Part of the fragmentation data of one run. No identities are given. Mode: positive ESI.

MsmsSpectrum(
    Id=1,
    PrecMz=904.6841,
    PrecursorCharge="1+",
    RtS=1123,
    data=[(231.123, 226), (233.184, 45), (247.239, 30), (289.122, 125), (291.157, 52), (347.105, 89), (349.283, 45), (367.313, 29), (405.438, 55), (407.350, 30), (425.328, 42), (465.251, 45), (579.456, 26), (581.458, 25), (657.540, 24), (869.625, 24), (886.575, 140), (887.675, 999)]
)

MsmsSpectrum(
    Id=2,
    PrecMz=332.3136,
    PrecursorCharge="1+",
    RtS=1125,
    data=[(74.058, 13), (91.116, 7), (118.135, 10), (119.042, 7), (122.029, 164), (136.066, 55), (240.226, 33), (284.252, 212), (288.337, 6), (296.317, 15), (313.273, 6), (314.293, 142), (315.198, 9), (332.311, 999)]
)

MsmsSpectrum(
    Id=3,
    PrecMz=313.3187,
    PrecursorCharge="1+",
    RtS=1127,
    data=[(110.983, 23), (128.992, 100), (147.012, 32), (183.053, 183), (201.053, 122), (241.104, 47), (257.089, 54), (268.215, 999), (268.860, 45), (295.155, 68)]
)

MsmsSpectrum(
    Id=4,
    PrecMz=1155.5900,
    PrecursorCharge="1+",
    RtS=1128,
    data=[(325.149, 73), (419.184, 125), (420.314, 64), (610.327, 68), (703.373, 96), (704.411, 145), (741.405, 65), (742.435, 127), (759.440, 77), (760.412, 180), (854.556, 112), (988.557, 305), (1004.648, 135), (1026.561, 259), (1043.643, 67), (1044.586, 501), (1120.691, 418), (1138.598, 999)]
)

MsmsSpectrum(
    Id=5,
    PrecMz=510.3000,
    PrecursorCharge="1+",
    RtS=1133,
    data=[(184.024, 88), (367.277, 237), (368.281, 191), (369.276, 999), (492.354, 161), (493.336, 93)]
)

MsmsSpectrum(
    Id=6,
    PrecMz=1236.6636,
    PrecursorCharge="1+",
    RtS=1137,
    data=[(327.743, 47), (401.356, 108), (583.440, 41), (601.573, 82), (655.491, 106), (673.426, 108), (729.276, 37), (801.493, 138), (855.682, 36), (873.624, 79), (887.750, 58), (1001.754, 255), (1082.004, 37), (1092.017, 42), (1125.715, 70), (1149.936, 46), (1201.715, 999), (1207.786, 31)]
)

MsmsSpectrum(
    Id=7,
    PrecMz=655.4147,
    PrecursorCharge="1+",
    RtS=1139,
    data=[(184.019, 125), (255.033, 83), (259.104, 151), (298.268, 43), (436.299, 21), (455.251, 50), (519.310, 22), (543.270, 23), (581.314, 102), (596.996, 27), (599.280, 387), (600.229, 42), (601.318, 30), (625.441, 28), (636.521, 25), (637.385, 999), (638.121, 211)]
)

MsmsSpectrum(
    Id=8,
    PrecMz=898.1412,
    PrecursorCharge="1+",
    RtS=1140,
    data=[(339.984, 119), (496.120, 23), (524.096, 999), (524.725, 38), (542.106, 94), (881.097, 110)]
)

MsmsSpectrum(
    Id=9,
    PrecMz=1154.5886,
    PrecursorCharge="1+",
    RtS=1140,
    data=[(104.050, 58), (107.098, 59), (135.079, 999), (173.094, 107), (191.105, 130), (242.121, 60), (306.812, 57), (312.697, 66), (325.177, 245), (405.748, 59), (419.218, 171), (511.212, 75), (516.062, 59), (526.096, 58), (559.075, 68), (564.227, 69), (594.658, 58), (1070.261, 65)]
)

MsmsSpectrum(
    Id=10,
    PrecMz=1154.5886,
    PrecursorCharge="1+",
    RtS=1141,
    data=[(325.214, 85), (419.230, 157), (475.298, 67), (569.240, 61), (609.371, 113), (703.388, 277), (741.493, 166), (759.464, 229), (833.454, 95), (853.468, 135), (893.578, 121), (987.519, 308), (1003.543, 173), (1025.607, 271), (1043.629, 528), (1119.676, 417), (1137.026, 64), (1137.685, 999)]
)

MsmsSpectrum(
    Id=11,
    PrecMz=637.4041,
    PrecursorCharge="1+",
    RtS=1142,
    data=[(184.011, 25), (188.041, 30), (203.058, 90), (259.123, 999), (260.144, 44), (379.229, 21), (581.338, 171), (619.547, 34), (620.365, 24)]
)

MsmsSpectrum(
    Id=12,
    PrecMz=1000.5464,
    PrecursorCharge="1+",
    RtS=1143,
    data=[(265.167, 99), (340.049, 149), (457.314, 59), (475.254, 164), (549.344, 999), (569.424, 119), (741.385, 485), (759.421, 526), (793.586, 132), (833.480, 521), (853.430, 67), (915.586, 43), (927.806, 39), (954.476, 37), (964.936, 89), (965.602, 390), (982.611, 208), (983.669, 237)]
)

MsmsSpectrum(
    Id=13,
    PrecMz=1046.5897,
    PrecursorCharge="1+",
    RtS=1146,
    data=[(251.158, 56), (493.306, 39), (535.404, 210), (777.501, 32), (779.542, 27), (819.495, 999), (1011.354, 33), (1028.669, 64), (1029.614, 208)]
)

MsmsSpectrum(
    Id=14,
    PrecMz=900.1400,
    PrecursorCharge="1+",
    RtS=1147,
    data=[(339.957, 116), (340.954, 29), (341.966, 117), (524.119, 823), (525.142, 268), (526.123, 999), (527.312, 23), (542.064, 77), (543.216, 26), (544.130, 82), (881.874, 23), (883.017, 261)]
)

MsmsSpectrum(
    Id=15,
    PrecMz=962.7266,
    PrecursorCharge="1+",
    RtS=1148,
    data=[(231.105, 172), (233.250, 45), (289.204, 103), (291.189, 44), (347.166, 58), (349.240, 49), (405.293, 28), (407.315, 34), (425.267, 25), (463.360, 48), (465.366, 35), (483.397, 36), (523.415, 25), (541.500, 31), (657.492, 39), (927.617, 28), (944.570, 101), (945.730, 999)]
)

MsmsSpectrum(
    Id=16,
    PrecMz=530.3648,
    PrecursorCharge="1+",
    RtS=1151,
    data=[(255.116, 179), (313.199, 208), (389.282, 339), (487.253, 45), (513.254, 999), (513.933, 35)]
)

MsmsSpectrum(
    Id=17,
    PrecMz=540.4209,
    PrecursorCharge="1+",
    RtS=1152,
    data=[(149.134, 28), (151.093, 22), (195.087, 252), (225.090, 34), (270.229, 58), (281.117, 552), (282.061, 33), (310.263, 26), (340.255, 26), (342.261, 25), (358.215, 999), (359.201, 31), (492.459, 34), (496.416, 43), (505.388, 25), (522.405, 463), (523.441, 476)]
)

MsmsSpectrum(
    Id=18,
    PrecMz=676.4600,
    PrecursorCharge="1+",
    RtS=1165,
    data=[(183.976, 214), (477.274, 31), (529.370, 37), (545.274, 82), (546.273, 406), (547.293, 448), (563.315, 33), (564.259, 109), (584.588, 36), (585.362, 110), (601.589, 60), (602.424, 353), (603.369, 925), (604.458, 24), (641.432, 281), (657.873, 33), (659.305, 999), (659.977, 26)]
)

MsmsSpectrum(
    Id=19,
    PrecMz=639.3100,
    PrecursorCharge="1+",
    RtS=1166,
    data=[(219.173, 402), (337.020, 70), (338.024, 53), (339.027, 29), (393.083, 83), (394.087, 121), (395.089, 87), (470.118, 52), (471.119, 48), (525.175, 73), (526.179, 356), (527.182, 441), (527.296, 75), (581.240, 39), (582.242, 464), (583.245, 999), (583.357, 113), (639.307, 82)]
)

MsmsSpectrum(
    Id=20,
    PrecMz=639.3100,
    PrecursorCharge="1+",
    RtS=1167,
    data=[(526.244, 34), (527.314, 42), (581.476, 151), (582.357, 999), (583.241, 706), (583.985, 33)]
)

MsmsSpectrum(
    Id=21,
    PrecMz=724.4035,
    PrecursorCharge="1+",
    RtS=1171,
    data=[(361.317, 236), (364.217, 999), (573.531, 40), (600.633, 46), (626.563, 101), (637.404, 101), (639.565, 40), (646.022, 49), (663.603, 39), (665.442, 41), (668.368, 59), (681.539, 80), (688.565, 40), (689.454, 92), (690.513, 72), (692.453, 40), (706.477, 509), (707.458, 702)]
)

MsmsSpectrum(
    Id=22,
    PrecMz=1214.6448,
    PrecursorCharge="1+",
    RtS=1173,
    data=[(325.208, 31), (327.227, 42), (419.200, 172), (493.255, 69), (535.321, 233), (569.298, 90), (609.407, 62), (611.359, 39), (703.400, 344), (777.483, 88), (779.474, 46), (819.481, 880), (853.409, 174), (893.628, 36), (987.538, 883), (1061.652, 49), (1063.546, 118), (1103.618, 999)]
)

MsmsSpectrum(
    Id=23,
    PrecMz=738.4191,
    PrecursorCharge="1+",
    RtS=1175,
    data=[(378.362, 309), (397.335, 92), (431.313, 116), (562.454, 97), (597.548, 157), (604.609, 129), (608.460, 94), (637.455, 999), (640.599, 150), (647.408, 102), (668.398, 113), (682.381, 150), (695.432, 113), (702.607, 181), (703.505, 250), (720.438, 922), (721.536, 901), (730.085, 116)]
)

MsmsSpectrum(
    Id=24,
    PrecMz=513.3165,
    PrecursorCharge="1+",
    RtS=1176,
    data=[(183.102, 60), (191.045, 89), (201.050, 233), (209.025, 355), (221.029, 60), (255.103, 404), (265.110, 159), (313.191, 999), (341.146, 177), (401.179, 582), (415.201, 68), (421.269, 53), (457.266, 171), (467.344, 50), (469.287, 75), (494.368, 51), (495.353, 307), (496.354, 315)]
)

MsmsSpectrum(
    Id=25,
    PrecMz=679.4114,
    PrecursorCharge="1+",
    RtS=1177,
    data=[(184.145, 33), (401.263, 26), (619.428, 50), (623.402, 34), (661.565, 139), (662.416, 999)]
)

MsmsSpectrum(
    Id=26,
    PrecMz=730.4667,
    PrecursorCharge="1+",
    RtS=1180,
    data=[(183.027, 62), (201.053, 38), (255.117, 522), (313.198, 731), (401.211, 52), (455.241, 730), (513.331, 999), (513.984, 32), (583.320, 47), (641.401, 59), (659.393, 21), (713.371, 311)]
)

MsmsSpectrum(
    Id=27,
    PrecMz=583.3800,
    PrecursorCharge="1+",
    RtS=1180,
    data=[(147.116, 33), (148.119, 23), (163.110, 92), (219.172, 999), (239.045, 21), (337.021, 86), (338.024, 112), (339.026, 102), (393.084, 29), (394.087, 67), (395.089, 71), (470.116, 37), (471.119, 78), (526.181, 29), (527.182, 153), (527.295, 27)]
)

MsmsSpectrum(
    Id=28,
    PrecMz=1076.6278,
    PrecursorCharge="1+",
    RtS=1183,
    data=[(255.148, 90), (313.210, 390), (401.196, 466), (455.286, 86), (473.368, 29), (513.387, 692), (529.302, 90), (601.337, 577), (713.473, 800), (729.436, 241), (801.545, 639), (841.659, 65), (913.585, 999), (929.575, 233), (939.299, 27), (1041.686, 621), (1058.426, 50), (1059.618, 115)]
)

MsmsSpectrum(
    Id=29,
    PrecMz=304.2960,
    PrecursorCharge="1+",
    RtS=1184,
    data=[(122.032, 412), (136.066, 999), (212.245, 405), (233.180, 49), (245.298, 44), (248.221, 55), (256.249, 419), (257.250, 101), (258.223, 168), (262.311, 31), (268.246, 44), (269.258, 41), (271.305, 76), (272.258, 107), (276.282, 31), (285.285, 88), (286.247, 585), (287.154, 481)]
)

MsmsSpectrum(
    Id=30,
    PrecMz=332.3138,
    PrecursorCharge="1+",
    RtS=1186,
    data=[(88.123, 54), (118.107, 33), (122.055, 999), (136.063, 77), (236.155, 53), (240.275, 123), (242.275, 39), (245.287, 40), (261.184, 51), (270.335, 61), (271.236, 62), (272.249, 37), (284.269, 806), (288.270, 33), (296.259, 50), (313.291, 88), (314.266, 676), (315.219, 64)]
)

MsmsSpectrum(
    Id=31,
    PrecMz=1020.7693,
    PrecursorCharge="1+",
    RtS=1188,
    data=[(231.172, 183), (233.150, 33), (247.113, 29), (289.083, 149), (291.179, 77), (347.289, 81), (349.300, 79), (405.346, 50), (407.299, 65), (465.386, 91), (483.433, 31), (523.412, 45), (599.506, 31), (639.442, 45), (697.490, 33), (985.704, 33), (1002.789, 115), (1003.768, 999)]
)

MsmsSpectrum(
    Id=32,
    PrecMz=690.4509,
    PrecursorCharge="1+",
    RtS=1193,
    data=[(184.067, 110), (221.167, 41), (342.161, 35), (505.239, 85), (543.346, 148), (561.348, 713), (569.240, 97), (569.949, 62), (599.422, 416), (617.362, 999), (631.416, 70), (637.902, 49), (655.436, 82), (659.838, 48), (672.473, 205), (673.509, 391), (681.662, 787), (682.623, 46)]
)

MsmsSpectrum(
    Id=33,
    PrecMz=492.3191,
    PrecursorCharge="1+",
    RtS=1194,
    data=[(195.135, 504), (270.275, 384), (303.226, 311), (304.228, 377), (324.214, 870), (339.202, 999), (340.206, 823), (352.207, 294), (380.165, 573), (385.303, 331), (386.306, 774), (418.219, 428), (421.279, 355), (422.281, 615), (436.227, 687), (454.311, 405), (456.307, 374), (456.385, 787)]
)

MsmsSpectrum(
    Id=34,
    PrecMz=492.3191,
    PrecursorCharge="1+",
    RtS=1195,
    data=[(324.205, 68), (328.331, 42), (335.115, 41), (351.223, 31), (386.392, 27), (418.192, 27), (419.216, 50), (421.235, 103), (422.250, 79), (435.209, 64), (436.202, 308), (454.258, 29), (455.370, 46), (456.299, 125), (474.361, 202), (475.268, 999), (475.936, 60), (492.322, 209)]
)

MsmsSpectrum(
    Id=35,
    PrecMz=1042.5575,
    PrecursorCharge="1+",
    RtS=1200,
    data=[(289.147, 180), (493.249, 472), (573.337, 140), (759.501, 23), (777.438, 999), (857.496, 303), (909.587, 56), (927.482, 66), (1024.717, 27), (1025.629, 112)]
)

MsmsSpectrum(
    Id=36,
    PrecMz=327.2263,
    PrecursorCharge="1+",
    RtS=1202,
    data=[(132.999, 114), (135.023, 122), (211.111, 77), (221.122, 78), (228.981, 62), (245.122, 82), (250.973, 417), (253.208, 71), (255.201, 75), (267.138, 64), (271.121, 517), (281.165, 132), (283.269, 96), (285.194, 169), (299.270, 172), (308.228, 73), (309.193, 999), (310.186, 101)]
)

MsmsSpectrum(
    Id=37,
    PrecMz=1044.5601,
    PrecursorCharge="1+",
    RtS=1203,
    data=[(289.150, 125), (290.227, 81), (493.284, 254), (494.294, 373), (495.294, 280), (574.406, 109), (575.346, 100), (777.447, 140), (778.480, 610), (779.428, 999), (858.581, 165), (859.505, 461), (897.593, 39), (910.860, 37), (911.479, 98), (929.556, 114), (1026.450, 116), (1027.588, 317)]
)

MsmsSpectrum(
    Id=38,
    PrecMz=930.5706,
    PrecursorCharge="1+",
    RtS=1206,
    data=[(201.095, 43), (255.082, 494), (313.165, 688), (401.173, 134), (455.228, 833), (513.322, 997), (529.242, 34), (583.302, 38), (601.381, 62), (641.382, 35), (655.377, 832), (713.424, 999), (714.056, 33), (729.474, 27), (783.404, 97), (841.584, 107), (913.524, 89)]
)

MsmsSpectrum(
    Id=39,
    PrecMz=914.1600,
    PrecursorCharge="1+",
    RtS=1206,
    data=[(339.952, 115), (341.240, 20), (342.014, 62), (512.299, 23), (522.204, 26), (538.110, 720), (539.116, 293), (540.129, 999), (556.206, 63), (557.118, 28), (558.165, 87), (897.194, 336)]
)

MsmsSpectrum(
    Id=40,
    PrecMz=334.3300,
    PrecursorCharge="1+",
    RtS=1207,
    data=[(91.054, 548), (92.057, 254), (240.267, 420), (241.270, 999), (242.274, 70)]
)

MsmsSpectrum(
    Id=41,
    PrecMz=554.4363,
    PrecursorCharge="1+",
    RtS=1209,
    data=[(295.144, 549), (324.148, 36), (354.276, 59), (372.202, 999), (413.244, 197), (506.476, 28), (510.411, 54), (511.376, 33), (536.625, 232), (537.435, 79)]
)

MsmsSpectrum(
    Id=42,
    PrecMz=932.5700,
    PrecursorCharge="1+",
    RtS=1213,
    data=[(255.111, 254), (256.073, 148), (313.195, 395), (314.194, 302), (315.265, 160), (402.186, 207), (455.222, 228), (456.257, 322), (457.359, 224), (513.333, 358), (514.353, 532), (515.354, 415), (602.347, 149), (656.382, 280), (657.440, 494), (714.495, 415), (715.474, 999), (843.517, 223)]
)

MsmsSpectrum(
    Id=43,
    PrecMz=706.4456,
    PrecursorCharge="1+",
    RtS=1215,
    data=[(184.013, 999), (185.005, 58), (363.096, 41), (513.321, 54), (521.389, 102), (559.361, 98), (565.474, 43), (577.319, 360), (580.489, 63), (615.401, 117), (633.466, 185), (650.470, 61), (660.391, 97), (670.261, 50), (671.347, 222), (688.408, 414), (689.493, 410), (695.531, 62)]
)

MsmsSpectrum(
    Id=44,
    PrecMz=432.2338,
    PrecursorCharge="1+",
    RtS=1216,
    data=[(270.197, 64), (273.333, 68), (289.103, 370), (316.272, 56), (318.236, 118), (320.958, 98), (323.000, 83), (349.287, 197), (350.270, 109), (361.304, 108), (362.325, 58), (376.263, 75), (403.363, 72), (404.365, 53), (413.340, 59), (414.282, 330), (415.256, 999), (423.462, 196)]
)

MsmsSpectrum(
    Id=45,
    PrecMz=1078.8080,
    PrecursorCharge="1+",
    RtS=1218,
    data=[(231.118, 218), (289.296, 166), (291.267, 89), (347.195, 169), (349.289, 68), (405.310, 108), (407.422, 63), (463.389, 73), (465.313, 90), (523.289, 69), (581.494, 70), (715.572, 103), (755.643, 63), (803.513, 66), (915.666, 67), (1043.678, 137), (1061.101, 180), (1061.849, 999)]
)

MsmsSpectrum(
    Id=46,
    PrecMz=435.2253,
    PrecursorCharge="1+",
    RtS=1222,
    data=[(239.119, 20), (305.049, 45), (323.080, 170), (361.143, 237), (379.152, 999), (417.224, 140)]
)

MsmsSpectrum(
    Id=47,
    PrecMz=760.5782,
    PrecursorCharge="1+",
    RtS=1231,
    data=[(184.004, 999), (184.862, 21), (575.587, 151), (606.637, 39), (742.476, 76), (743.548, 158)]
)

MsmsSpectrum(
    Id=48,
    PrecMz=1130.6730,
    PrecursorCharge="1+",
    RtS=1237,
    data=[(255.096, 236), (313.185, 485), (401.198, 385), (455.245, 448), (513.331, 771), (529.291, 62), (601.355, 364), (655.380, 574), (713.470, 957), (729.449, 156), (801.456, 292), (841.556, 83), (855.523, 587), (913.600, 999), (929.502, 137), (983.563, 44), (1041.682, 230), (1044.408, 48)]
)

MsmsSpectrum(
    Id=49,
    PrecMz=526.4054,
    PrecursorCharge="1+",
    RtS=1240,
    data=[(184.001, 56), (184.962, 23), (211.014, 391), (211.987, 19), (267.108, 195), (270.222, 21), (271.282, 17), (326.176, 28), (327.144, 27), (344.167, 221), (385.249, 114), (470.164, 33), (478.372, 60), (482.376, 77), (507.387, 67), (508.342, 158), (509.389, 137), (526.410, 999)]
)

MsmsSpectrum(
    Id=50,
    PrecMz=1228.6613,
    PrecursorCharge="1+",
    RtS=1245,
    data=[(265.159, 37), (327.270, 28), (419.210, 165), (549.345, 280), (569.321, 71), (609.330, 57), (703.395, 316), (741.429, 30), (793.449, 45), (833.500, 999), (853.522, 166), (987.549, 996), (1025.663, 38), (1077.643, 118), (1117.634, 897), (1118.441, 50), (1210.996, 30), (1211.888, 30)]
)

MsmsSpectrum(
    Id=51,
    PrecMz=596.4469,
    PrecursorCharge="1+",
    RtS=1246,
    data=[(140.986, 36), (237.070, 25), (281.097, 205), (304.252, 29), (337.163, 999), (338.166, 52), (414.223, 62), (578.367, 55), (579.398, 29)]
)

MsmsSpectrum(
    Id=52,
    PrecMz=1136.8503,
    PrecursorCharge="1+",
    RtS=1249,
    data=[(289.165, 139), (291.234, 113), (347.196, 154), (349.258, 71), (405.273, 116), (407.344, 100), (463.424, 58), (465.491, 76), (523.448, 102), (581.491, 63), (639.548, 59), (697.575, 47), (882.629, 58), (1056.736, 54), (1062.062, 54), (1080.663, 56), (1118.618, 180), (1119.889, 999)]
)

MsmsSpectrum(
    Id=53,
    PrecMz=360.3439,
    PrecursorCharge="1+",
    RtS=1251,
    data=[(234.114, 35), (270.207, 48), (298.273, 239), (304.235, 999), (305.161, 29), (314.220, 35), (324.258, 28), (342.251, 431), (343.206, 63)]
)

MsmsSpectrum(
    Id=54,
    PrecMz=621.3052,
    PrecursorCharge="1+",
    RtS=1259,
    data=[(415.199, 26), (565.264, 999), (566.267, 284), (603.456, 38), (604.349, 36)]
)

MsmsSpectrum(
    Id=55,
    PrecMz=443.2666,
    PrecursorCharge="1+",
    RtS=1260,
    data=[(237.186, 32), (270.272, 44), (288.312, 37), (289.327, 22), (316.231, 21), (317.174, 25), (331.138, 36), (369.202, 40), (386.333, 31), (387.203, 914), (388.190, 120), (397.279, 42), (407.287, 44), (415.206, 73), (424.397, 29), (425.300, 340), (426.235, 73), (443.272, 999)]
)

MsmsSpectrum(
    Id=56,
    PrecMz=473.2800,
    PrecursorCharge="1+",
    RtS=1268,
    data=[(151.113, 31), (163.098, 41), (311.132, 395), (323.119, 80), (365.186, 26), (389.232, 999), (399.211, 98), (403.180, 22), (417.196, 296), (437.304, 21), (455.278, 305)]
)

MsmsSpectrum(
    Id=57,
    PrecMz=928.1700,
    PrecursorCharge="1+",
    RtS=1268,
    data=[(339.933, 75), (341.998, 42), (526.193, 21), (552.134, 631), (553.151, 308), (554.138, 999), (570.161, 68), (571.144, 26), (572.177, 94), (667.627, 32), (668.615, 28), (909.865, 37), (911.124, 259)]
)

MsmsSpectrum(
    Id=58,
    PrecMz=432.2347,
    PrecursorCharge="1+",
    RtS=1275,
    data=[(172.151, 66), (270.300, 63), (279.117, 75), (312.301, 65), (319.115, 60), (320.112, 99), (320.911, 188), (322.866, 179), (344.022, 106), (361.283, 135), (362.229, 79), (375.187, 153), (376.272, 292), (397.297, 79), (403.318, 217), (404.368, 156), (414.294, 441), (415.209, 999)]
)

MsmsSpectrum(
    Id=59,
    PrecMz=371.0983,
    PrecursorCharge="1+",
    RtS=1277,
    data=[(91.057, 116), (106.085, 34), (149.044, 31), (266.997, 66), (268.976, 76), (281.049, 37), (285.007, 999), (299.059, 52), (313.177, 67), (315.157, 104), (339.035, 24), (355.067, 416)]
)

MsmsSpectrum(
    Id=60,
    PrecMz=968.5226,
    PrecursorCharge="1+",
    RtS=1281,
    data=[(289.132, 80), (315.333, 32), (419.211, 63), (475.391, 70), (493.309, 42), (573.399, 211), (703.409, 999), (708.709, 29), (741.537, 47), (817.478, 208), (835.559, 40), (857.455, 577), (883.686, 37), (922.444, 33), (924.715, 32), (933.673, 42), (950.897, 271), (951.618, 708)]
)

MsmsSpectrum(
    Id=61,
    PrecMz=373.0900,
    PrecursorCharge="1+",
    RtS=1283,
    data=[(91.057, 137), (139.072, 84), (151.072, 80), (209.148, 49), (221.149, 756), (233.149, 50), (267.266, 150), (285.007, 236), (286.008, 196), (287.005, 999), (291.227, 265), (299.160, 83), (303.227, 691), (316.158, 51), (317.163, 62), (327.227, 298), (355.246, 58), (357.065, 532)]
)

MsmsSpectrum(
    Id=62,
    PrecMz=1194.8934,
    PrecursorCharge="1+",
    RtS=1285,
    data=[(289.182, 101), (291.194, 161), (347.297, 133), (349.289, 121), (407.428, 105), (463.246, 134), (541.490, 196), (581.547, 114), (639.614, 108), (657.551, 184), (843.597, 102), (867.988, 85), (882.559, 223), (903.786, 125), (1107.870, 87), (1108.755, 154), (1176.537, 340), (1177.903, 999)]
)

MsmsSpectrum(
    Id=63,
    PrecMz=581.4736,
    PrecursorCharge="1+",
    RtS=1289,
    data=[(185.036, 140), (321.184, 26), (322.173, 32), (341.282, 21), (440.360, 55), (469.362, 999), (525.216, 223), (526.211, 36), (563.392, 51)]
)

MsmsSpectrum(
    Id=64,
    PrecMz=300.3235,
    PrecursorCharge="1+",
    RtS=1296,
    data=[(137.067, 22), (164.093, 31), (177.121, 45), (192.078, 29), (244.165, 710), (254.311, 28), (272.263, 52), (282.268, 999), (283.117, 33)]
)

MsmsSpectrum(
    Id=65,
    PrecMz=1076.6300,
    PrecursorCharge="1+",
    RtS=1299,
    data=[(265.195, 102), (313.229, 36), (401.218, 85), (513.370, 59), (549.404, 106), (550.378, 154), (551.430, 186), (601.314, 63), (611.354, 41), (713.534, 167), (801.536, 80), (833.532, 115), (834.515, 519), (835.586, 999), (913.547, 140), (1041.726, 121), (1058.587, 102), (1059.616, 119)]
)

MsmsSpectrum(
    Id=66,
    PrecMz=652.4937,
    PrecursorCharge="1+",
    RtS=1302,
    data=[(183.999, 28), (309.222, 333), (341.248, 21), (596.310, 25), (634.767, 107), (635.473, 999), (636.372, 25)]
)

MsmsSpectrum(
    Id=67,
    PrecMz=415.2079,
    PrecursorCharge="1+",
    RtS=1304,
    data=[(91.038, 31), (119.050, 999), (126.971, 65), (133.006, 54), (151.008, 21), (247.052, 34), (270.236, 40), (277.067, 80), (279.078, 32), (295.079, 299), (397.271, 66)]
)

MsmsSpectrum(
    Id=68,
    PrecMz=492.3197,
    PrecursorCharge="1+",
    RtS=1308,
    data=[(391.296, 59), (392.356, 34), (404.030, 38), (418.191, 65), (419.246, 61), (422.310, 25), (435.245, 73), (436.240, 466), (445.352, 140), (446.346, 137), (456.484, 34), (457.419, 24), (473.464, 36), (474.443, 317), (475.314, 999), (476.135, 28), (483.501, 520), (484.439, 39)]
)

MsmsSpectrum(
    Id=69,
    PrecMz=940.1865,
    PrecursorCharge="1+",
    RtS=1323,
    data=[(339.987, 79), (538.168, 23), (566.179, 999), (584.155, 129), (923.124, 102)]
)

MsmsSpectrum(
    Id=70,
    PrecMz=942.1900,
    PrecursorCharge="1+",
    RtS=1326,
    data=[(340.008, 75), (341.034, 24), (341.989, 57), (566.183, 675), (567.200, 280), (568.201, 999), (584.211, 82), (585.146, 32), (586.209, 110), (681.611, 25), (925.101, 228)]
)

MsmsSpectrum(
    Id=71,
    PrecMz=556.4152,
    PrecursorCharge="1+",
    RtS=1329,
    data=[(169.028, 28), (181.027, 27), (197.022, 45), (241.065, 45), (251.119, 22), (270.241, 596), (297.119, 999), (304.248, 34), (374.191, 101), (415.271, 70), (500.339, 27), (538.369, 79), (539.445, 329)]
)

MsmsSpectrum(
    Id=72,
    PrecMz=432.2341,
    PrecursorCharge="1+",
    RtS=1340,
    data=[(147.059, 132), (171.085, 420), (172.087, 333), (273.193, 259), (315.200, 175), (316.320, 130), (317.307, 90), (320.912, 260), (322.921, 223), (329.200, 190), (330.327, 123), (349.293, 145), (361.263, 329), (376.275, 157), (385.289, 169), (413.334, 126), (414.318, 490), (415.242, 999)]
)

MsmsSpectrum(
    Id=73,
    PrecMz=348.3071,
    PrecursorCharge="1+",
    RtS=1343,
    data=[(90.062, 479), (105.069, 414), (133.085, 738), (151.096, 806), (172.785, 358), (188.066, 416), (330.307, 377), (331.262, 999)]
)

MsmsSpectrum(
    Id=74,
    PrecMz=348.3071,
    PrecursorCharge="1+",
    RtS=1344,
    data=[(89.113, 182), (133.088, 234), (134.058, 132), (151.095, 979), (152.135, 460), (175.092, 89), (278.202, 404), (279.250, 106), (286.316, 433), (291.170, 259), (292.147, 331), (302.285, 111), (304.334, 116), (312.305, 177), (313.265, 138), (320.221, 100), (330.274, 999), (331.320, 468)]
)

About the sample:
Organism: Homo sapiens
Mass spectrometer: LTQ Orbitrap Velos
Preparation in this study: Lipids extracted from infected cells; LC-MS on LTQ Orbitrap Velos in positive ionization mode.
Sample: material: cells; method: lipidomics, positive ionization, LTQ Orbitrap Velos; strain: 2B4; dose: MOI 5; treatment: icSARS-CoV delta ORF6 mutant infection; time: 24 h post-infection
Data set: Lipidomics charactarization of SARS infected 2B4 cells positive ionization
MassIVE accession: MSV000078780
